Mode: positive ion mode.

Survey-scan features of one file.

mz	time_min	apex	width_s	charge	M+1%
632.407	14.87	5.3e1	13	-	-
573.489	14.88	7.2e1	14	-	-
229.143	14.88	6.9e1	7	-	-
607.116	14.88	6.4e1	16	-	-
555.171	14.88	6.2e1	8	-	-
672.440	14.88	4.3e1	5	-	-
639.290	14.89	1.4e2	15	-	-
731.471	14.89	6.7e1	8	1	64
803.490	14.89	6.3e1	4	-	-
705.444	14.89	5.9e1	3	-	-
533.350	14.89	5.4e1	8	-	-
729.458	14.89	5.3e1	6	-	-
688.299	14.89	5.0e1	4	-	-
509.194	14.89	4.6e1	12	-	-
658.287	14.90	6.6e1	5	-	-
243.887	14.90	6.3e1	14	-	-
845.502	14.90	5.4e1	4	-	-
747.463	14.90	5.4e1	5	-	-
631.398	14.90	5.2e1	4	-	-
802.486	14.90	5.0e1	3	-	-
572.478	14.90	4.6e1	5	-	-
726.512	14.90	4.4e1	9	-	-
701.457	14.90	4.3e1	5	-	-
605.121	14.91	1.1e2	5	-	-
488.229	14.91	7.3e1	18	-	-
780.535	14.91	5.4e1	6	-	-
391.283	14.91	4.7e1	7	-	-
473.266	14.91	4.5e1	4	-	-
608.272	14.92	1.8e2	5	-	-
616.424	14.92	1.3e2	4	-	-
709.484	14.92	5.9e1	7	-	-
544.194	14.92	5.4e1	6	-	-
597.491	14.93	1.1e2	4	1	46
337.172	14.93	8.5e1	5	1	35
829.505	14.93	5.5e1	4	-	-
631.268	14.93	4.7e1	3	-	-
976.574	14.93	5.9e1	12	-	-
264.246	14.94	5.5e1	9	-	-
417.302	14.94	4.8e1	7	-	-
642.281	14.95	6.1e1	3	-	-
